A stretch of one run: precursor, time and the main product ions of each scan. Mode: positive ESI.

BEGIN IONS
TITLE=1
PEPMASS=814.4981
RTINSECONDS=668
184.0717 11
303.2686 8
332.1776 36
333.1810 12
351.1959 9
356.1759 7
364.1665 14
373.1994 7
374.1874 45
375.1960 100
376.2001 27
417.2055 30
418.2104 8
434.2078 7
435.2162 32
436.2197 12
494.2309 8
610.4355 8
END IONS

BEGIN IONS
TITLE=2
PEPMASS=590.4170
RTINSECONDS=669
98.9765 8
189.1205 18
201.0036 8
210.1261 100
219.0157 12
219.1319 19
321.2753 28
335.2233 10
359.2225 87
360.2288 27
377.2336 59
378.2381 15
400.2700 35
400.7735 24
401.2335 41
402.2389 10
419.2440 18
420.2476 8
END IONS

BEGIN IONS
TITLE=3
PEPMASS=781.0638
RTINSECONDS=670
210.1260 8
219.1316 3
321.2759 2
359.2231 2
400.2711 24
400.7728 12
401.2340 2
401.2745 4
403.2788 100
404.2822 15
419.2436 1
END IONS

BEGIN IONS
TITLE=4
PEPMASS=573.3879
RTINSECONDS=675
95.0491 17
113.0589 20
167.0353 5
169.0152 7
173.0108 17
181.0484 8
183.0314 12
187.0248 8
195.0665 5
197.0455 23
199.0412 9
209.0776 6
277.2503 100
278.2539 27
295.2610 26
296.2629 13
311.1636 6
411.2035 12
END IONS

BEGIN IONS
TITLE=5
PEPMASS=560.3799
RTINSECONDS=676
113.0598 25
136.9540 6
167.0366 9
173.0099 10
175.0073 5
183.0039 6
183.0287 11
187.0262 14
197.0451 23
199.0382 8
209.0802 12
277.2509 100
278.2547 17
295.2592 19
309.1652 7
351.2214 6
381.1929 7
411.1992 8
END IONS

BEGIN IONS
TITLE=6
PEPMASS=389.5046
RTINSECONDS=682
95.0847 2
108.0434 16
109.0991 2
110.0593 16
123.1133 3
136.0384 100
138.0530 4
153.0404 2
154.0488 11
164.0317 7
206.0813 4
220.0965 4
234.1109 3
239.2379 4
248.1252 3
318.2081 2
348.2900 4
374.2685 14
END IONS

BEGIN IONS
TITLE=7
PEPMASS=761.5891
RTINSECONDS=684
123.1189 2
184.0713 100
185.0774 5
197.0788 3
321.2550 3
377.2622 7
378.2682 4
381.2962 23
382.2970 9
392.2670 2
399.2433 5
400.2542 5
401.2485 2
403.1955 2
403.2780 97
404.2114 3
404.2831 25
405.2867 6
END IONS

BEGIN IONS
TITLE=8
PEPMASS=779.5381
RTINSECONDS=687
166.0854 3
171.0968 2
177.0943 3
184.0671 5
307.2230 4
335.2623 2
381.2965 2
397.1759 2
399.2472 100
400.2535 33
401.2596 6
402.2556 3
403.2799 81
404.2851 15
419.3173 3
491.2476 2
533.2664 2
779.5460 9
END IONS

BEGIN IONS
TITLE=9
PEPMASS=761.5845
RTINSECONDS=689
184.0727 22
219.1756 1
275.2018 2
307.2251 3
381.2952 31
382.3006 8
399.2478 12
400.2520 10
401.2553 3
403.2792 100
404.2820 27
405.2869 3
581.4147 1
END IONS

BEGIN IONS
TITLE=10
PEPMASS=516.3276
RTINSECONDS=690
95.0872 2
104.0486 3
121.0991 2
132.0427 13
134.0588 30
135.0590 2
144.0533 4
160.0391 90
161.0415 10
178.0487 100
179.0524 17
180.0526 3
196.0590 19
197.0787 9
238.0697 56
239.0755 7
257.2467 3
374.2673 3
END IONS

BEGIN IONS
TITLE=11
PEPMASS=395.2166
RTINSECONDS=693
116.9819 24
130.9986 22
143.0011 22
148.9615 25
158.9966 36
170.9955 32
173.0090 36
174.9904 100
176.9824 38
177.0027 22
185.0107 38
187.0257 27
189.0057 82
191.0005 29
195.0651 19
199.0004 27
199.0264 25
203.0207 25
END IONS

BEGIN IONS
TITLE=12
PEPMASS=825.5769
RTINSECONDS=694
123.0433 2
125.0197 12
201.1288 1
237.1248 1
303.2704 4
385.2647 18
386.2758 7
403.2785 100
404.2836 17
405.2943 4
443.2628 2
443.3163 3
444.3129 2
445.2266 4
445.2903 83
446.2926 24
447.2934 5
519.2978 1
END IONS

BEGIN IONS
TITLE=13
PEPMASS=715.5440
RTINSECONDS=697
125.0197 3
177.0537 3
335.2539 100
336.2575 20
337.2612 2
403.2797 73
404.2835 21
405.2861 3
END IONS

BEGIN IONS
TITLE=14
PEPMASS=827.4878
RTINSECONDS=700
109.0286 5
331.1878 6
335.2580 5
357.2825 12
364.1860 5
397.3076 8
398.3197 6
403.2803 7
407.3187 7
408.3203 7
415.3116 12
440.2846 5
445.2891 10
519.2884 23
520.2902 14
549.2567 11
627.2788 5
827.4905 100
END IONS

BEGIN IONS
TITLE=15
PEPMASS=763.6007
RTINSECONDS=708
184.0719 14
379.2796 100
380.2836 27
381.2891 3
403.2803 1
404.2897 1
407.3114 51
408.3166 11
409.3230 2
464.2784 1
END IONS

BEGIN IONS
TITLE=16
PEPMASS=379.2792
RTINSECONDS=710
130.9993 14
145.0117 10
152.9934 9
153.0200 9
157.0137 17
167.0356 10
169.0120 9
174.9887 31
181.0502 10
184.9850 9
185.0091 28
187.0050 9
189.0051 47
199.0240 33
201.0203 9
203.0190 14
297.2754 11
379.2801 100
END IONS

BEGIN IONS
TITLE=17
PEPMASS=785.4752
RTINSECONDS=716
184.0724 29
185.0466 2
308.2331 2
317.2051 4
365.2966 2
366.3020 2
403.2797 3
441.3370 4
447.3025 5
491.2593 27
492.2626 6
505.2850 2
535.2941 7
536.2885 3
599.5162 2
723.4983 2
783.4666 6
785.4773 100
END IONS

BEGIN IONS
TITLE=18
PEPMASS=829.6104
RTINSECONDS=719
95.0848 1
184.0741 1
236.1596 2
250.1767 2
387.2870 6
402.2672 1
403.2796 4
405.2960 29
406.2972 9
407.2792 1
443.2672 1
444.2838 4
445.2800 1
447.3060 100
448.3117 22
449.3155 4
491.2627 1
END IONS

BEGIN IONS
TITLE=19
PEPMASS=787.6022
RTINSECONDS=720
137.0572 1
184.0721 24
250.1755 5
266.1705 2
365.1369 2
365.1685 1
403.2851 6
404.3005 2
405.2953 100
406.2985 25
407.3103 6
447.3073 2
485.3545 1
491.2563 3
507.2513 4
519.2900 1
784.5576 1
785.4755 18
END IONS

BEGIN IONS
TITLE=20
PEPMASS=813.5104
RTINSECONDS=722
121.0986 1
184.0734 40
387.1954 1
391.2510 2
391.2835 3
392.2881 2
447.3033 15
448.3150 3
450.2387 1
486.3664 2
519.2960 10
520.2968 5
535.2962 7
536.2911 4
810.5703 2
811.5161 3
811.5844 2
813.5089 100
END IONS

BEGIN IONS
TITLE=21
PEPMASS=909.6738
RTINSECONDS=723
218.1020 2
312.1477 2
345.1643 2
357.1517 3
418.2909 4
419.2911 1
447.2471 2
447.3091 25
448.3107 7
483.3754 2
485.2141 2
485.3579 100
486.3632 33
487.3499 4
488.3385 3
489.3596 2
527.3627 3
530.2496 2
END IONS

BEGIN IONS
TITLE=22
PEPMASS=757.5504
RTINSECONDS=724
184.0730 72
187.0244 2
259.1029 2
315.1656 4
375.1673 2
375.2493 100
376.2521 24
377.2590 4
377.2990 6
401.2923 3
402.2871 2
402.3206 2
405.2958 90
406.2990 23
407.3083 3
447.3054 3
485.3564 2
755.5372 2
END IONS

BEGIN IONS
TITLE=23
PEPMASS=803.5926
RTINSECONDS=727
91.0539 2
175.1499 2
184.0683 3
244.1264 2
275.1721 2
277.2173 2
353.2391 2
361.2672 3
405.2279 3
405.2956 100
406.3011 25
407.3066 2
419.2760 15
420.2723 3
421.2910 73
422.2946 24
423.3044 3
447.2773 2
END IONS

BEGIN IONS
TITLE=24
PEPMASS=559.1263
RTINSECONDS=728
123.0408 4
179.1028 5
223.0644 6
223.0901 4
224.0599 7
225.0490 9
227.0354 5
268.9927 4
281.0536 3
285.0153 5
287.0079 8
288.0083 3
299.0610 5
299.1252 3
301.0573 11
358.0734 7
444.3297 3
559.1285 100
END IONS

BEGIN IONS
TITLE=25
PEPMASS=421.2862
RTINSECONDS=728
109.0616 6
121.0977 7
137.0595 100
138.0627 7
152.0340 6
153.0211 6
161.1287 6
163.0743 25
164.0778 7
174.9912 9
177.0902 65
178.0927 14
191.1067 37
213.0485 7
215.0379 7
225.0430 8
229.0464 8
361.2638 6
END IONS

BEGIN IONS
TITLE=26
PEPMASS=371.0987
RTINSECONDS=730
149.0444 8
167.0550 13
169.0352 8
225.0435 9
266.9987 52
268.0008 13
268.9801 43
270.9732 8
281.0513 12
282.0525 10
283.0301 21
284.0312 8
285.0092 100
286.0099 26
287.0068 15
299.0594 52
300.0628 11
303.0194 9
END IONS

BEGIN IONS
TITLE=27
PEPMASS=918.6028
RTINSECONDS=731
192.0668 3
209.1340 4
227.1422 4
236.0910 3
319.2461 5
337.2506 27
338.2567 7
357.2791 4
490.2935 100
491.2982 35
492.3057 9
508.3064 7
509.3019 6
526.3172 7
846.5594 4
847.5708 3
864.5791 4
900.5987 6
END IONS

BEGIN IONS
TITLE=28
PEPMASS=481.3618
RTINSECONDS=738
209.0863 5
225.0953 5
228.2326 5
283.2682 10
481.3651 100
END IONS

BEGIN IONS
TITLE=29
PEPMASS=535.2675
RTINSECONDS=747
149.1380 3
283.2769 3
293.1738 3
299.0764 4
435.2493 4
437.2640 4
447.2209 4
464.2900 3
506.2388 3
507.2785 13
508.2589 5
509.2959 11
510.2812 3
520.2305 3
535.2711 100
END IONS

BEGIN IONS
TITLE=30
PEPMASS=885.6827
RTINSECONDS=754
239.1240 3
279.2257 5
309.1335 3
355.2089 3
454.2601 5
454.3425 100
455.3474 34
456.3420 7
885.6846 16
END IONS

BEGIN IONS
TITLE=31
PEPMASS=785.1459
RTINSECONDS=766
137.0610 4
184.0736 100
185.0773 8
291.2030 4
313.2745 3
403.2886 3
423.3123 7
464.2832 6
465.2995 3
524.5121 5
785.1436 28
END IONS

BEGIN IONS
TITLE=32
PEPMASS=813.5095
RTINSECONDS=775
95.0864 4
109.0587 2
109.1020 4
138.1002 2
175.1481 2
184.0724 100
185.0786 5
186.0872 3
203.0979 3
343.0073 2
383.3204 3
409.3372 3
519.2917 6
520.2871 4
535.2344 3
535.2787 8
556.3450 2
813.5126 56
END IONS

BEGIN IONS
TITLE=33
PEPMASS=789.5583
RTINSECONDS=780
123.0431 4
184.0726 56
185.0731 4
197.0786 3
261.1429 2
277.2156 3
295.1535 9
313.2763 2
381.1880 4
397.2708 10
403.2809 4
415.1609 3
415.2806 6
771.5379 4
772.5773 2
786.5881 2
787.5513 5
789.5656 100
END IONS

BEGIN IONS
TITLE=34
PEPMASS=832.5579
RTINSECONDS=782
184.0730 7
256.2650 5
262.2550 27
263.2581 6
280.2678 13
281.2674 5
313.2737 100
314.2757 11
360.2305 13
361.2331 6
404.3162 10
422.3203 25
434.2705 8
440.3398 5
654.4816 19
655.4864 8
672.4926 38
673.4988 11
END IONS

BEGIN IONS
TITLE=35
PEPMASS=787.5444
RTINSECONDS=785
86.0973 2
125.0008 2
131.0826 2
137.0605 2
184.0731 100
185.0742 8
219.1735 4
223.0932 2
347.1704 2
356.2666 2
362.3112 2
395.2519 3
396.2628 2
409.3581 2
522.3592 2
771.5596 2
787.5493 53
END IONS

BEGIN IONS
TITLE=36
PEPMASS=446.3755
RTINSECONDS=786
91.0312 5
135.0801 8
136.0883 7
150.0985 8
151.0746 6
164.0838 25
165.0903 100
166.0941 9
175.1089 7
188.1199 7
191.1057 9
203.1082 11
205.1253 24
217.1232 12
231.1439 7
428.3521 5
428.3961 6
429.3657 10
END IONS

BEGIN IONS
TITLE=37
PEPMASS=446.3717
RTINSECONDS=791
109.0995 2
136.0887 3
137.0964 3
149.0951 6
164.0835 24
165.0906 100
166.0951 9
175.1114 2
177.0915 7
189.0906 4
191.1055 8
203.1056 4
205.1219 17
206.1231 2
219.1384 3
231.1387 2
428.3651 35
429.3685 12
END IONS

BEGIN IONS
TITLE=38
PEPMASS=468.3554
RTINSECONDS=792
132.0797 3
165.0936 4
175.0273 4
175.0807 4
181.0913 3
186.0652 20
209.0750 3
305.2407 3
305.2878 11
468.3558 100
END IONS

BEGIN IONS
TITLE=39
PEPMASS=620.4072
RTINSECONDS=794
289.9398 6
290.9280 4
331.9549 11
333.9469 4
351.9607 7
353.9552 4
393.9715 22
395.9650 4
413.9758 15
415.9707 14
455.9873 16
457.9800 6
475.9933 20
477.9877 37
478.9834 4
540.0061 100
541.0115 10
558.0172 32
END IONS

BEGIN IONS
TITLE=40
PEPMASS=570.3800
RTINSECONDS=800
110.1056 3
182.0496 100
183.0503 6
184.0473 3
194.0500 16
196.0637 17
197.0678 5
250.1135 29
251.1167 9
284.0517 4
302.0667 10
311.3023 3
502.3153 20
503.3280 9
504.3125 4
514.3169 17
515.3179 8
570.3818 17
END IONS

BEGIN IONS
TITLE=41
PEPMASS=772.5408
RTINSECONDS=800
142.0859 12
184.0745 21
189.1614 4
313.2744 36
315.2832 3
342.2791 9
343.2914 4
362.2381 4
362.3042 100
363.2660 3
363.3047 28
364.3100 11
460.2862 7
769.4823 4
769.5264 5
769.5956 4
770.5057 3
772.5421 10
END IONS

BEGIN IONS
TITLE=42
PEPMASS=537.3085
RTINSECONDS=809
94.0679 2
102.0927 6
121.1001 3
195.0986 2
221.1166 3
250.2546 2
255.2282 3
256.2305 3
256.2639 47
262.2509 9
274.2732 6
280.2609 3
282.2854 5
283.2630 42
284.2954 41
311.2916 33
312.3020 3
537.3093 100
END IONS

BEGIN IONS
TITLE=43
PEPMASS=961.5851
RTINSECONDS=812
105.0738 1
123.0716 1
347.1006 2
519.2829 1
532.3398 3
533.3541 2
534.3456 1
616.5360 1
681.3462 7
682.3452 2
683.3555 6
684.3602 2
799.5845 1
961.5861 100
END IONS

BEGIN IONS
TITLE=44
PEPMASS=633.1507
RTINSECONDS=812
167.0578 4
223.0627 9
225.0406 3
225.0594 4
226.0460 3
281.0548 3
285.0131 4
286.0097 3
299.0575 4
301.0553 4
355.0687 6
356.0671 7
357.0713 15
358.0687 7
359.0179 4
361.0295 4
630.4701 3
633.1528 100
END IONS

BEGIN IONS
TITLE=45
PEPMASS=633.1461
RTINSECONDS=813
223.0620 6
224.0628 3
225.0450 8
226.0480 3
227.0386 3
285.0115 3
286.0081 2
287.0071 4
299.0591 6
300.0618 2
301.0585 7
355.0703 7
356.0685 7
357.0675 12
358.0666 5
359.0686 2
361.0240 3
633.1490 100
END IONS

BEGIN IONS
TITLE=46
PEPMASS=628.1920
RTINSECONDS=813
149.0430 7
167.0558 8
223.0629 60
224.0641 12
225.0425 31
266.9989 12
281.0507 16
285.0089 47
286.0086 9
299.0609 52
300.0624 14
341.0181 7
355.0694 100
356.0706 28
357.0683 17
359.0285 30
360.0281 9
371.1027 12
END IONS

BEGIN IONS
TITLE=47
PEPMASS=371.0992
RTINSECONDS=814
147.1154 6
151.0212 8
167.0549 11
169.0347 8
225.0420 11
266.9973 66
268.0006 15
268.9749 30
269.9709 7
270.9724 7
281.0501 22
283.0343 15
284.0284 6
285.0092 100
286.0097 21
287.0048 18
299.0601 56
301.0653 6
END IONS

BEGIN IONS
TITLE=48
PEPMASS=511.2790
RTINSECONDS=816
100.1124 5
110.1033 5
137.1349 4
142.9384 100
144.9356 6
159.1197 5
204.1890 5
209.0761 9
214.9510 5
256.2648 23
260.0085 4
283.2599 20
284.2687 12
311.3005 8
END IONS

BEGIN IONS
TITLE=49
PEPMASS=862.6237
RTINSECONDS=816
97.0958 2
135.1185 3
211.2078 3
252.2649 11
264.2687 100
265.2729 21
266.2754 3
282.2813 18
490.5022 4
502.5011 9
504.5139 4
520.5064 35
521.5152 16
522.5180 4
844.6188 4
845.6124 2
846.6077 2
860.6205 2
END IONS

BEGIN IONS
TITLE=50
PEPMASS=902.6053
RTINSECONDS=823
123.0391 4
197.0775 4
236.0902 4
321.2588 5
339.2659 18
357.2731 9
396.2178 4
490.3024 5
492.3107 100
493.3146 39
494.2980 5
494.3367 4
510.3152 6
849.5930 4
866.5848 4
884.5906 3
885.6040 7
902.6186 4
END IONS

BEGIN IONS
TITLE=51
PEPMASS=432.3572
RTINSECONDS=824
135.0810 4
145.1032 4
150.0633 3
151.0759 14
152.0836 9
163.0779 6
163.1130 4
164.0810 32
165.0899 6
173.0935 9
176.0813 7
177.0879 6
189.0895 17
191.1070 100
192.1107 13
203.1092 3
205.1198 5
217.1273 4
END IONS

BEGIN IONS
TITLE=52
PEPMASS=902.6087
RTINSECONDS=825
215.1784 3
321.2560 4
339.2685 14
340.2724 4
357.2797 8
382.1984 2
490.2956 2
492.3105 100
493.3145 33
494.3179 6
510.3190 5
511.3264 2
848.5812 3
849.5789 2
866.5945 2
867.5955 2
884.6064 3
902.6161 2
END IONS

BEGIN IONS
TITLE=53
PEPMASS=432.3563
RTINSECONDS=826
135.0823 5
150.0675 2
151.0747 26
152.0826 13
163.0747 2
164.0838 25
165.0885 6
173.0962 4
176.0811 4
177.0884 4
189.0904 16
190.0968 3
191.1063 100
192.1104 11
193.1111 2
203.1070 4
205.1212 5
295.2974 2
END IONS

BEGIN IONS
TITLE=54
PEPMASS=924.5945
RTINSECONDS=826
124.0836 1
136.0443 2
179.1037 1
532.3017 7
921.4577 1
921.9433 1
922.0128 7
922.5770 4
923.0060 2
924.5981 100
END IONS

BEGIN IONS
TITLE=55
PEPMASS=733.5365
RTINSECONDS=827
121.1006 6
131.0864 7
184.0730 16
185.0754 9
207.1355 6
215.1772 6
283.2140 5
309.2512 8
358.2095 5
414.3135 7
731.4128 7
731.4572 5
731.5023 7
733.5421 100
END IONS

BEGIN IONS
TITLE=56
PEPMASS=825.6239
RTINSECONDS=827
86.0992 5
195.1375 5
222.1550 5
253.1466 5
287.1998 4
319.1917 4
351.2123 5
357.2832 15
358.2880 12
395.2837 5
397.3097 100
398.3120 23
399.3149 5
END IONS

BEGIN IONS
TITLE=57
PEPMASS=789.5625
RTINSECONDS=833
124.9985 1
184.0732 81
185.0752 6
237.1095 1
263.1917 1
309.1623 1
357.2787 1
358.2809 1
362.3081 1
397.2704 4
398.2710 1
415.2847 6
416.2903 2
433.2836 1
786.5175 1
786.6148 1
787.5704 2
789.5642 100
END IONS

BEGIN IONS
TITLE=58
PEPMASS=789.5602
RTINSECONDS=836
184.0729 20
185.0727 2
340.2637 1
357.2758 2
358.2737 1
359.2870 1
397.2697 3
398.2742 1
415.2834 7
416.2825 1
417.2953 1
786.5869 1
789.5647 100
END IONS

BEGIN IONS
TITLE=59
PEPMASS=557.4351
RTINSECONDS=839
125.1320 6
133.0995 7
147.1191 6
179.0622 5
184.8907 6
277.2143 6
281.1395 6
359.0437 5
389.2501 6
405.3631 8
555.4027 7
557.4388 100
END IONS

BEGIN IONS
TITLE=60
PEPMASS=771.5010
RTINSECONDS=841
109.1035 14
184.0738 36
185.0384 8
201.1618 9
203.0488 8
313.2704 11
339.2758 10
342.2745 7
357.2785 100
358.2798 97
359.2857 18
360.2849 10
362.3029 7
493.2647 25
494.2819 13
519.2974 8
769.5286 9
771.5036 93
END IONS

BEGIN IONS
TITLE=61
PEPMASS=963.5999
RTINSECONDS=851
253.1037 3
622.0202 2
683.3626 10
684.3336 4
684.3651 3
963.6028 100
END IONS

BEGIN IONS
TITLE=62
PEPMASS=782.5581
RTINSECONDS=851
121.1033 5
126.0200 9
133.1025 4
175.1476 5
184.0721 100
215.1787 5
229.1653 7
263.2412 5
265.2494 4
321.2668 7
337.2725 16
339.2724 13
340.2708 7
388.3355 6
464.2251 5
464.2824 100
465.2809 26
466.2584 4
END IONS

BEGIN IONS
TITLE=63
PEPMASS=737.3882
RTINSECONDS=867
122.0594 6
134.9814 4
286.0288 7
288.0245 7
304.2648 4
306.2769 10
318.0540 20
342.2190 5
342.2783 100
343.2779 13
344.2835 8
346.0819 5
625.4106 4
705.3674 21
706.3724 9
707.3642 7
734.5397 3
735.5291 5
END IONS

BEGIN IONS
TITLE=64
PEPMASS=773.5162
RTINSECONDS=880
138.0622 3
148.9994 3
173.1308 3
184.0710 10
203.0560 3
237.2236 3
313.2821 4
335.2596 3
473.3045 3
493.2756 3
495.2900 19
497.2979 5
519.2965 12
521.3117 4
669.5082 3
770.4930 3
771.5174 8
773.5167 100
END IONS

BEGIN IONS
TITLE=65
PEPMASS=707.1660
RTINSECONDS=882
134.9799 5
223.0622 13
281.0454 5
285.0134 6
287.0088 6
299.0568 8
301.0587 8
355.0699 7
356.0683 8
357.0696 18
358.0702 5
361.0235 7
373.1075 5
431.0830 5
551.3375 6
597.4816 5
607.3822 5
707.1708 100
END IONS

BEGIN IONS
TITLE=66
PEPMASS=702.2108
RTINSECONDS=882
149.0442 11
167.0544 10
223.0627 37
225.0452 19
281.0519 18
285.0089 34
286.0067 11
299.0594 47
300.0604 10
341.0175 14
355.0701 100
356.0708 35
357.0671 20
359.0273 40
360.0251 13
361.0277 11
371.0996 20
429.0866 18
END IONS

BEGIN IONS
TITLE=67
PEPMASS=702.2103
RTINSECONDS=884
167.0552 10
223.0629 46
224.0643 10
225.0432 21
281.0511 17
285.0096 39
286.0075 8
299.0616 49
300.0604 12
341.0174 14
355.0698 100
356.0708 30
357.0692 16
359.0276 45
360.0297 14
371.1008 17
429.0879 18
430.0881 8
END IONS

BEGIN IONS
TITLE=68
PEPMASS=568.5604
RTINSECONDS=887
117.0747 9
165.0932 9
181.0797 6
185.0918 5
280.2661 6
281.3008 7
282.2754 6
283.2633 58
284.2954 100
285.2959 21
310.3152 17
311.2485 10
311.2943 66
312.3228 58
313.2984 9
313.3293 12
327.3485 5
568.5641 79
END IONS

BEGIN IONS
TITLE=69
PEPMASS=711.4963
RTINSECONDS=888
113.0016 13
123.1167 8
134.9804 10
169.0274 20
263.2392 15
305.1740 14
337.2731 19
495.2640 13
496.2616 7
551.3233 8
597.4872 13
598.4827 9
599.5029 100
600.5078 52
607.3980 9
708.1662 28
709.1648 46
709.4599 7
END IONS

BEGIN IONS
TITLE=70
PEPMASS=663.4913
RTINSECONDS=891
225.0476 6
359.2592 12
360.2542 11
378.2635 6
383.1401 9
421.2703 12
439.2004 30
440.2101 11
495.2673 100
496.2698 32
551.3282 42
552.3363 18
576.4531 16
607.4042 18
608.3962 8
660.5289 19
661.5257 18
663.4934 73
END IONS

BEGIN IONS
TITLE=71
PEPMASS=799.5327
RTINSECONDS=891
137.0548 3
181.0837 4
184.0728 8
193.0796 3
257.0326 4
337.2719 3
339.2881 4
364.3232 7
365.1715 3
459.2612 3
519.2913 19
520.2919 6
521.3015 15
659.5229 3
797.5671 7
799.5317 100
END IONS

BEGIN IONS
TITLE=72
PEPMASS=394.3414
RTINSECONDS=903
131.0038 5
134.0977 39
137.0557 6
156.9962 5
195.0992 6
322.2504 8
335.1843 5
394.3431 100
END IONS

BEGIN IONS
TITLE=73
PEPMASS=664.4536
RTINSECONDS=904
363.1728 4
383.1383 12
384.1405 3
421.2666 5
439.2036 38
440.1997 8
495.2643 100
496.2681 34
497.2665 3
551.3282 43
552.3320 19
553.3288 7
576.4747 3
577.4720 4
607.3904 18
608.3967 8
622.0212 3
662.4302 3
END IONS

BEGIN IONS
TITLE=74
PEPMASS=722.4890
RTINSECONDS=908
148.9932 4
177.1288 3
439.2016 7
495.2141 5
495.2686 44
496.2648 12
551.3283 36
552.3367 16
553.3259 3
607.3896 29
608.3972 9
609.3958 3
662.4313 3
663.3726 3
663.4577 16
664.4524 6
685.4313 100
722.4952 3
END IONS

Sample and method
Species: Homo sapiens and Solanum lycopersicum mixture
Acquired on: maXis
Serum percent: 20
Extract: 70/30 methanol/water, SPE Oasis HLB
Material: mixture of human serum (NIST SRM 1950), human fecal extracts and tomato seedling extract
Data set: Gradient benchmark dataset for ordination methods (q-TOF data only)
